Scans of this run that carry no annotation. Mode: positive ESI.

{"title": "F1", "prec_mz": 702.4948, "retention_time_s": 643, "msms": [[702.488, 17], [700.468, 10], [699.495, 23], [698.956, 11], [698.443, 10], [684.997, 10], [665.595, 10], [603.419, 11], [561.355, 10], [559.524, 9], [545.363, 12], [514.776, 12], [429.286, 10], [396.791, 10], [359.206, 10], [273.200, 10], [264.177, 9], [252.210, 14], [235.198, 19], [235.167, 15], [233.175, 12], [226.949, 15], [215.162, 21], [206.136, 25], [201.008, 11], [197.110, 11], [184.072, 100], [177.116, 24], [177.049, 16], [175.130, 15], [159.143, 11], [158.127, 12], [157.118, 29], [154.988, 12], [148.928, 12], [107.967, 14]]}

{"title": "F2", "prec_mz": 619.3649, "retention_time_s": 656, "msms": [[619.359, 100], [617.586, 7], [617.398, 26], [616.585, 12], [616.375, 8], [616.291, 13], [615.576, 24], [609.834, 8], [603.420, 8], [574.361, 9], [573.365, 14], [563.359, 9], [561.304, 10], [560.706, 6], [559.509, 9], [553.448, 9], [484.232, 7], [450.777, 8], [449.347, 8], [415.110, 10], [392.980, 7], [391.126, 10], [321.253, 13], [310.314, 7], [309.327, 11], [267.263, 15], [261.172, 11], [255.149, 12], [219.065, 12], [218.204, 8], [216.914, 6], [215.161, 11], [197.069, 10], [90.979, 8]]}

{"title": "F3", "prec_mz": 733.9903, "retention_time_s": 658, "msms": [[733.992, 100], [732.482, 19], [731.578, 21], [731.536, 29], [731.498, 22], [730.595, 21], [703.233, 23], [695.453, 24], [664.479, 21], [562.991, 21], [536.367, 20], [526.706, 20], [486.987, 23], [485.431, 19], [466.326, 21], [438.042, 25], [430.280, 22], [429.293, 20], [375.289, 29], [322.223, 22], [293.195, 24], [274.207, 25], [258.161, 25], [255.158, 23], [235.158, 28], [206.132, 54], [184.074, 26], [177.118, 29], [175.129, 22], [164.008, 28], [158.122, 32], [157.122, 41], [145.101, 25], [145.082, 30], [115.076, 25], [108.089, 32]]}

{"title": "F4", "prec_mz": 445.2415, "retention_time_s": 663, "msms": [[445.238, 100], [443.383, 15], [443.290, 15], [442.835, 9], [442.312, 7], [442.158, 11], [400.245, 23], [399.229, 54], [398.206, 12], [397.243, 17], [359.157, 19], [357.190, 17], [341.189, 28], [338.210, 14], [324.292, 11], [301.193, 15], [285.133, 10], [279.146, 17], [254.083, 13], [244.890, 18], [239.129, 15], [204.920, 9], [199.072, 13], [183.069, 15], [176.064, 19], [149.023, 11], [124.043, 10], [90.974, 11]]}

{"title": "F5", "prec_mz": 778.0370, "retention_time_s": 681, "msms": [[778.045, 15], [775.356, 9], [775.052, 9], [754.662, 9], [719.470, 8], [708.091, 10], [659.369, 9], [656.942, 11], [641.511, 10], [540.902, 7], [538.344, 7], [528.532, 8], [510.819, 14], [487.346, 9], [451.756, 9], [445.982, 8], [414.968, 8], [387.286, 14], [379.238, 8], [377.251, 8], [371.697, 12], [353.226, 7], [329.825, 8], [288.959, 7], [287.174, 8], [256.159, 10], [233.175, 8], [229.140, 12], [215.163, 9], [203.153, 13], [203.126, 10], [200.122, 14], [184.072, 100], [164.114, 11], [157.125, 13], [114.040, 9]]}

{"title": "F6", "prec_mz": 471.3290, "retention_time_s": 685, "msms": [[471.327, 100], [469.382, 14], [468.319, 10], [463.984, 7], [442.002, 10], [433.688, 8], [406.740, 10], [406.331, 6], [396.759, 15], [324.199, 6], [311.894, 9], [283.259, 9], [273.134, 8], [258.266, 9], [243.287, 7], [195.070, 13], [184.885, 13]]}

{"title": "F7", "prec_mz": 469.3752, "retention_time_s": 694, "msms": [[469.382, 100], [443.156, 39], [422.222, 31], [411.040, 39], [349.164, 50], [343.235, 45], [343.117, 33], [313.190, 37], [305.134, 51], [289.289, 49], [287.176, 50], [285.807, 45], [261.898, 64], [258.876, 36], [257.276, 41], [252.873, 53], [218.920, 47], [208.887, 27], [179.102, 44], [176.061, 57], [162.052, 40], [135.024, 37], [115.988, 56]]}

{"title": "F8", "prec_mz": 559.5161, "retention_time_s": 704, "msms": [[559.515, 100], [557.489, 9], [557.392, 7], [557.086, 6], [551.606, 7], [519.255, 6], [518.005, 8], [517.336, 8], [515.311, 14], [511.462, 7], [501.459, 7], [486.017, 7], [479.040, 7], [469.313, 8], [458.720, 10], [458.277, 7], [457.282, 10], [453.159, 9], [450.911, 7], [421.007, 6], [391.224, 9], [387.067, 7], [372.958, 7], [371.179, 9], [369.366, 7], [362.306, 8], [353.140, 10], [343.104, 7], [290.004, 8], [284.257, 8], [283.253, 6], [263.119, 8], [197.004, 11], [184.892, 11], [91.983, 6], [90.977, 10]]}

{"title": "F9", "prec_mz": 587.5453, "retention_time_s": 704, "msms": [[587.549, 100], [585.524, 13], [585.449, 9], [585.328, 8], [585.030, 6], [584.400, 7], [580.232, 8], [565.304, 6], [550.971, 8], [545.734, 6], [545.465, 6], [545.349, 5], [543.313, 5], [531.346, 5], [519.355, 9], [518.752, 9], [471.987, 8], [454.701, 10], [404.994, 9], [391.220, 7], [383.746, 6], [380.199, 6], [359.809, 8], [348.979, 9], [312.330, 9], [286.975, 8], [284.013, 8], [282.277, 8], [266.824, 9], [244.855, 11], [226.952, 7], [162.048, 4], [95.082, 7]]}

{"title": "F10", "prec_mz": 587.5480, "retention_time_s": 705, "msms": [[587.545, 100], [585.532, 8], [585.491, 7], [585.421, 6], [578.000, 6], [575.808, 5], [569.292, 9], [555.297, 5], [541.486, 5], [541.296, 6], [521.256, 5], [521.033, 7], [469.814, 6], [460.468, 6], [442.326, 8], [423.181, 8], [421.232, 11], [410.744, 6], [383.731, 10], [359.203, 10], [353.787, 6], [327.947, 6], [322.984, 13], [309.174, 8], [296.014, 9], [286.993, 8], [284.288, 7], [283.254, 6], [265.174, 6], [242.278, 9], [226.946, 5], [216.926, 7], [211.986, 6], [181.950, 9], [165.048, 8], [158.966, 9]]}

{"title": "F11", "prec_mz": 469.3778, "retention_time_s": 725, "msms": [[467.821, 63], [466.533, 54], [449.267, 100], [433.983, 91], [426.027, 43], [425.322, 60], [349.311, 34], [344.136, 71], [343.093, 82], [337.187, 59], [320.741, 37], [303.132, 59], [287.182, 99], [278.188, 78], [264.030, 50], [261.256, 50], [225.159, 53], [224.134, 47], [218.918, 74], [208.946, 69], [206.896, 53], [150.924, 50]]}

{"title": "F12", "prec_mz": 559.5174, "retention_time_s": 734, "msms": [[559.514, 100], [557.422, 9], [551.751, 9], [542.521, 12], [537.371, 11], [530.376, 9], [515.313, 13], [514.289, 11], [489.020, 9], [478.453, 12], [457.282, 10], [456.993, 13], [453.249, 13], [431.323, 19], [427.266, 9], [373.212, 9], [359.014, 11], [355.370, 11], [327.817, 11], [311.347, 12], [311.295, 9], [289.070, 11], [286.989, 11], [284.177, 9], [252.874, 11], [251.229, 10], [226.946, 16], [221.052, 10], [184.895, 12], [162.061, 12], [162.043, 12], [158.960, 34], [135.001, 14], [121.074, 13], [76.101, 11], [56.976, 10]]}

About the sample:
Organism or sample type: Mus musculus
Acquired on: maXis
Preparation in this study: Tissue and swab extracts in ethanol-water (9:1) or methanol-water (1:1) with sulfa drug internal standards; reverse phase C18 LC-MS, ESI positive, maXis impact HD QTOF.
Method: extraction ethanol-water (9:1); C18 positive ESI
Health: healthy
Extract: ethanol-water (9:1)
Genotype: germ free
Sex: female
Title: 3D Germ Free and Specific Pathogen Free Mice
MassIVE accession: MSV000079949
